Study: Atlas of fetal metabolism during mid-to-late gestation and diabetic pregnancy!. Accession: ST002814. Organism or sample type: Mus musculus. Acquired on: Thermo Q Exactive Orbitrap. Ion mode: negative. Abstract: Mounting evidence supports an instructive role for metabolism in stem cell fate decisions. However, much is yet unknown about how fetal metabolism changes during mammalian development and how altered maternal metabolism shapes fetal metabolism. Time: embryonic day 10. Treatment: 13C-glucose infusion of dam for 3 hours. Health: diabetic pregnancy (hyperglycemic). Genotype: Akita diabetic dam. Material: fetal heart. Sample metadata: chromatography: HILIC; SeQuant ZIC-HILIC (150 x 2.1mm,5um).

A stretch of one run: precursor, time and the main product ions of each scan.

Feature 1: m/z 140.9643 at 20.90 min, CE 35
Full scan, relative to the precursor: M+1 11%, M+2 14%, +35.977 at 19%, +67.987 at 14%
weak [<15%] at m/z 56.9943,140.9644.
strong [>15%] at m/z 74.9924.

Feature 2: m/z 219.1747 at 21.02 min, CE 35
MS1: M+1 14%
weak [<15%] at m/z 219.0770,219.0997,219.1397,219.2203,219.2582.
strong [>15%] at m/z 219.1748.

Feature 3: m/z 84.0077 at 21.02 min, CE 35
strong [>15%] at m/z 52.4521,72.7062.

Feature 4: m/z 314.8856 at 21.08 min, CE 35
weak [<15%] at m/z 274.8920,288.9007.
strong [>15%] at m/z 296.8737,314.8850.

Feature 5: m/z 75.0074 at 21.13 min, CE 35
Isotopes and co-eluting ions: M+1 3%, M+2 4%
weak [<15%] at m/z 72.9918,73.0281.
strong [>15%] at m/z 75.0074.

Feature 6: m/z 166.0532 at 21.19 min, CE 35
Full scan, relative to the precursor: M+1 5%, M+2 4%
weak [<15%] at m/z 80.9638.
strong [>15%] at m/z 79.9559,166.0531.

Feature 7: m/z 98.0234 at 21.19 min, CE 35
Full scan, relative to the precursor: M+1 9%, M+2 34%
weak [<15%] at m/z 66.2423,84.8784,91.2430.
strong [>15%] at m/z 98.0233.

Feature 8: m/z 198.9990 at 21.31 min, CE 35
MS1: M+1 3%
weak [<15%] at m/z 78.9576,90.9699,132.9831,180.9556,181.1337.
strong [>15%] at m/z 58.9925,68.9943,128.9955,146.9862,154.9585.

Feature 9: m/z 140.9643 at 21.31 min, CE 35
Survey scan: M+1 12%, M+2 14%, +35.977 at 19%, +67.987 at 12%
weak [<15%] at m/z 117.0394.
strong [>15%] at m/z 74.9924.

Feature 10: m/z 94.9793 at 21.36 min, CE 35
strong [>15%] at m/z 76.9686,94.9792.

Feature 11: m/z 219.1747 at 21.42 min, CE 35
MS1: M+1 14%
weak [<15%] at m/z 219.0842,219.1393,219.2201,219.2532.
strong [>15%] at m/z 219.1747.

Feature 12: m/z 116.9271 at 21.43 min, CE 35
weak [<15%] at m/z 54.0560,59.0125,71.0490,90.9700,99.9243.
strong [>15%] at m/z 60.9917,72.9684,73.0281,74.9923,116.9271.

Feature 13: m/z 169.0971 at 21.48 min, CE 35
weak [<15%] at m/z 71.0123,80.8826,81.9517,150.9369.
strong [>15%] at m/z 94.9916,125.0957,169.0972.

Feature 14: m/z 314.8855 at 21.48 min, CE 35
weak [<15%] at m/z 52.9059,78.9202,222.9290,265.8079,296.8990.
strong [>15%] at m/z 296.8739,314.8839.

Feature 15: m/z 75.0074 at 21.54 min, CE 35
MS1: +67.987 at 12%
weak [<15%] at m/z 51.0148,54.0864,59.6999,72.9917.
strong [>15%] at m/z 75.0074.

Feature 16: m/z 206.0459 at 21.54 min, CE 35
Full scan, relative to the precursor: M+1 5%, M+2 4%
weak [<15%] at m/z 79.9560.
strong [>15%] at m/z 166.0532.

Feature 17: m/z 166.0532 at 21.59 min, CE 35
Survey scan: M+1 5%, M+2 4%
weak [<15%] at m/z 80.9638.
strong [>15%] at m/z 79.9559,166.0532.

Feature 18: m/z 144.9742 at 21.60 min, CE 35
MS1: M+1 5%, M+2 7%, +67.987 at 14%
weak [<15%] at m/z 60.9918,62.9780,83.0486,99.0414,101.0595.
strong [>15%] at m/z 56.9945,100.9844.

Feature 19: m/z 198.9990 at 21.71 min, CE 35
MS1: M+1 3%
weak [<15%] at m/z 78.9576,90.9700,130.9912,146.9861,154.9586.
strong [>15%] at m/z 58.9925,68.9944,128.9955.

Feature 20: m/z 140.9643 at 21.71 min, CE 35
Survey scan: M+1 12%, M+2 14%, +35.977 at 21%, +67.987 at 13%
weak [<15%] at m/z 56.9943,117.0395,140.9645.
strong [>15%] at m/z 74.9924.

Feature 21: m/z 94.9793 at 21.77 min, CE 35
strong [>15%] at m/z 76.9686,94.9793.

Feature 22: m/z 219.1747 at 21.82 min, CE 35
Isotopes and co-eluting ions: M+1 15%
weak [<15%] at m/z 219.0905,219.1293,219.2467,219.2713.
strong [>15%] at m/z 219.1747.

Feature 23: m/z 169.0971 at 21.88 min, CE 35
weak [<15%] at m/z 56.9521,71.0124,101.9587.
strong [>15%] at m/z 94.9916,125.0956,150.9370,169.0973.

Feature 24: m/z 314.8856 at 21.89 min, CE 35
weak [<15%] at m/z 175.8616,222.9297,249.2134,274.8929,288.9020.
strong [>15%] at m/z 296.8745,314.8838.

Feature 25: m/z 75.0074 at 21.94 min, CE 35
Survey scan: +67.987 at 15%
weak [<15%] at m/z 54.8038,55.2472,60.3366,64.5701,69.3042,72.9918.
strong [>15%] at m/z 75.0074.

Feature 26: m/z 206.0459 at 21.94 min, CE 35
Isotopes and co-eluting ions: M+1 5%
weak [<15%] at m/z 79.9561,88.9891,106.8917.
strong [>15%] at m/z 166.0532.

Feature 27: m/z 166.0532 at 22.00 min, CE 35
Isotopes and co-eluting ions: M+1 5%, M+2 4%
weak [<15%] at m/z 80.9637.
strong [>15%] at m/z 79.9559,166.0531.

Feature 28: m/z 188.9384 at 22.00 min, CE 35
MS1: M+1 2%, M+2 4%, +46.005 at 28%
weak [<15%] at m/z 54.9105,59.9841,69.9378,74.9927,114.9639,162.9598.
strong [>15%] at m/z 56.9945,148.9606,188.9382.

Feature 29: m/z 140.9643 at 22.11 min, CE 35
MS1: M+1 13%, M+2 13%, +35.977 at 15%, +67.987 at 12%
weak [<15%] at m/z 140.9642.
strong [>15%] at m/z 74.9924.

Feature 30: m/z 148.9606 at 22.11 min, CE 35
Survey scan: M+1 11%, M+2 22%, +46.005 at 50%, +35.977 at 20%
weak [<15%] at m/z 59.0121,71.9105.
strong [>15%] at m/z 74.9924,148.9606.

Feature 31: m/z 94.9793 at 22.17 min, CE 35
weak [<15%] at m/z 58.9706.
strong [>15%] at m/z 76.9686,94.9793.

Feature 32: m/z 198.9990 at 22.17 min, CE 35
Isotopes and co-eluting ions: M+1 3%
weak [<15%] at m/z 78.9576,90.9699,130.9913,146.9863,154.9588,156.9426.
strong [>15%] at m/z 58.9925,68.9943,128.9955.

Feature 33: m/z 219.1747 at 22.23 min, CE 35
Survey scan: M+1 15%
weak [<15%] at m/z 219.0884,219.1392,219.2208,219.2723.
strong [>15%] at m/z 219.1748.

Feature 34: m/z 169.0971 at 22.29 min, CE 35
weak [<15%] at m/z 51.0237,95.9379,102.0078,138.0244,150.9369.
strong [>15%] at m/z 94.9916,169.0970.

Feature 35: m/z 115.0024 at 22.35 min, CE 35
weak [<15%] at m/z 59.0126,74.9924,87.0550,115.0021.
strong [>15%] at m/z 68.9944,71.0124,71.0488.

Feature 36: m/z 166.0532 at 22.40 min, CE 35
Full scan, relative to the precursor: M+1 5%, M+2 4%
weak [<15%] at m/z 80.9638.
strong [>15%] at m/z 79.9559,166.0531.

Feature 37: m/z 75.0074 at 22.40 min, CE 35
weak [<15%] at m/z 58.0851,60.7639,65.7020,65.7677,67.2676,68.2016,70.6910,72.6994,72.9917,73.0281.
strong [>15%] at m/z 75.0073.

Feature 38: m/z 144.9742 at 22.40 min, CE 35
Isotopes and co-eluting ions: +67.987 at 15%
weak [<15%] at m/z 60.9917,75.9114,83.0488,85.8650,101.0593.
strong [>15%] at m/z 56.9944,100.9841.

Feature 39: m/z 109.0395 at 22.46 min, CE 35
strong [>15%] at m/z 57.8958,62.5582,64.0176,64.4443,67.0911,69.7743,70.6720.

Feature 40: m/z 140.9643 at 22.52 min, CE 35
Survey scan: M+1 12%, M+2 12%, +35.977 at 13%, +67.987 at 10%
weak [<15%] at m/z 56.9945,117.0398,140.9648.
strong [>15%] at m/z 74.9924.

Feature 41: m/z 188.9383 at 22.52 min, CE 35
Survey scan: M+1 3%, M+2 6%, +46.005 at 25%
weak [<15%] at m/z 58.0157,59.9838,74.9923,90.9699,114.9635,132.9826,162.9595.
strong [>15%] at m/z 56.9944,148.9606,188.9384.

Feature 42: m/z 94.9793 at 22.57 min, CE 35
strong [>15%] at m/z 76.9686,94.9793.

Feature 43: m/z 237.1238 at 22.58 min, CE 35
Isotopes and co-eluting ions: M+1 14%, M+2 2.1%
weak [<15%] at m/z 59.0124,61.0282,94.0529,185.1573.
strong [>15%] at m/z 166.0532,193.1337,237.1236.

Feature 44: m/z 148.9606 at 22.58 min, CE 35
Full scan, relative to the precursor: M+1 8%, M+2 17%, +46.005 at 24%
weak [<15%] at m/z 58.8917,59.0124,75.9251,101.0703,139.1508.
strong [>15%] at m/z 74.9924,148.9609.

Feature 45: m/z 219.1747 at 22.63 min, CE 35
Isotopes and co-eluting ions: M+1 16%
weak [<15%] at m/z 78.9576.
strong [>15%] at m/z 219.1746.

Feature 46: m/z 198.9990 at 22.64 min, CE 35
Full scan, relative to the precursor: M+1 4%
weak [<15%] at m/z 74.9924,78.9576,90.9698,128.9556,132.9832,154.9589.
strong [>15%] at m/z 58.9925,68.9943,128.9955,146.9863.

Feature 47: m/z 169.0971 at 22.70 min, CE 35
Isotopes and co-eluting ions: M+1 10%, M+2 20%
weak [<15%] at m/z 84.1048,94.9915,122.8649.
strong [>15%] at m/z 125.0959,150.9368,169.0971.

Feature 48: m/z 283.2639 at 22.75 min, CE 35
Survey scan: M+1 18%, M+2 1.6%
weak [<15%] at m/z 283.1465,283.2127,283.3299.
strong [>15%] at m/z 283.2637.

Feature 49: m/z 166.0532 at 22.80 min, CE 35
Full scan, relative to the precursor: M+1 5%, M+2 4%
weak [<15%] at m/z 80.9638.
strong [>15%] at m/z 79.9559,166.0531.

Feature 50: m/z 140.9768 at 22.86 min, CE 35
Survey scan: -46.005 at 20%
weak [<15%] at m/z 56.9944,62.0308,109.1471.
strong [>15%] at m/z 74.9924.

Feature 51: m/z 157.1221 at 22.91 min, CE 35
weak [<15%] at m/z 74.9923,113.0594,121.9466,133.0167,134.9718.
strong [>15%] at m/z 90.9700,157.1222.

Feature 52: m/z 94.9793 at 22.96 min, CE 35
strong [>15%] at m/z 76.9686,94.9792.

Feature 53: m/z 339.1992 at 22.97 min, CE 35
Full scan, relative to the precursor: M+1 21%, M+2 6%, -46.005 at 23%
weak [<15%] at m/z 79.9557,128.1308,183.0113,205.8194.
strong [>15%] at m/z 339.1995.

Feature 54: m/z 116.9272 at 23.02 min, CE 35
weak [<15%] at m/z 59.0125,74.9924.
strong [>15%] at m/z 60.9917,72.9684,73.0281,99.9246,116.9270.

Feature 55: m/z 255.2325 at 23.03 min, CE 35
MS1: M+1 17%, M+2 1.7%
weak [<15%] at m/z 236.9074.
strong [>15%] at m/z 255.2324.

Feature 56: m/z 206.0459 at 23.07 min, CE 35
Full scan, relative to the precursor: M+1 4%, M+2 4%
weak [<15%] at m/z 79.9560.
strong [>15%] at m/z 166.0531.

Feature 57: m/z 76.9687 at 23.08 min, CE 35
weak [<15%] at m/z 59.9660.
strong [>15%] at m/z 76.9686.

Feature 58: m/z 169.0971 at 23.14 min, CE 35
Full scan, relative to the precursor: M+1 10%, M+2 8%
weak [<15%] at m/z 71.0124,91.8858,95.1332,125.0964.
strong [>15%] at m/z 169.0971.

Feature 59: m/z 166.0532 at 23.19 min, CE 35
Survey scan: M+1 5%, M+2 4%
weak [<15%] at m/z 80.9637.
strong [>15%] at m/z 79.9559,166.0531.

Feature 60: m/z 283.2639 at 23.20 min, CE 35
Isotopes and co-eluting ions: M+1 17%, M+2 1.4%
weak [<15%] at m/z 283.1333,283.4078.
strong [>15%] at m/z 283.2637.

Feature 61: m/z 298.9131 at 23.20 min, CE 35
weak [<15%] at m/z 72.9549,95.0265,160.9048,169.0125,232.9243.
strong [>15%] at m/z 214.9129,280.9024,298.9149.

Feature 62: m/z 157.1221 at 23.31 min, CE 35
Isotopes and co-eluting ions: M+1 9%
weak [<15%] at m/z 90.9700,113.0594,134.9721.
strong [>15%] at m/z 157.1222.

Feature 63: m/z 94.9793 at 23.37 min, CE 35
strong [>15%] at m/z 76.9686,94.9792.

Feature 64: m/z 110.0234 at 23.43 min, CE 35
strong [>15%] at m/z 64.8768,91.2452.

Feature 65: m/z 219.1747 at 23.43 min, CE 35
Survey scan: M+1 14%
weak [<15%] at m/z 219.0775,219.1401,219.2190,219.2590.
strong [>15%] at m/z 219.1748.

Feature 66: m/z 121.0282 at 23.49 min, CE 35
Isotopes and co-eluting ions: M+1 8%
weak [<15%] at m/z 93.0333.
strong [>15%] at m/z 94.9916,121.0281.

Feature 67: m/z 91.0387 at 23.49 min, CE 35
weak [<15%] at m/z 72.9918.
strong [>15%] at m/z 59.0125,74.9894.

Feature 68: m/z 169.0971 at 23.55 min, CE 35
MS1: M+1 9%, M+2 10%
weak [<15%] at m/z 71.0124,125.0959,126.8400.
strong [>15%] at m/z 169.0969.

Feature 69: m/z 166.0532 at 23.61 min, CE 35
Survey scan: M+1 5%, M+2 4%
weak [<15%] at m/z 80.9638.
strong [>15%] at m/z 79.9559,166.0531.

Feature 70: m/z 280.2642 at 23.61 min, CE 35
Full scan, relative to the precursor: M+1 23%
strong [>15%] at m/z 58.0285,196.1005,280.2631.

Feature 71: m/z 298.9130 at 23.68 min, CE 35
weak [<15%] at m/z 94.0079,150.8059,232.9235,289.2209.
strong [>15%] at m/z 214.9132,280.9027,298.9138.

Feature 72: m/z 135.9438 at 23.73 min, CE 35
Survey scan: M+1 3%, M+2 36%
strong [>15%] at m/z 109.9407,135.9438.

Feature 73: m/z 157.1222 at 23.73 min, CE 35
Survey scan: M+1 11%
weak [<15%] at m/z 90.9700,110.0102,113.0598,134.9715,145.9130.
strong [>15%] at m/z 157.1223.

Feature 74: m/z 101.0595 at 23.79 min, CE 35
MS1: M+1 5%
strong [>15%] at m/z 57.0332,59.0125,59.0237,59.0489.
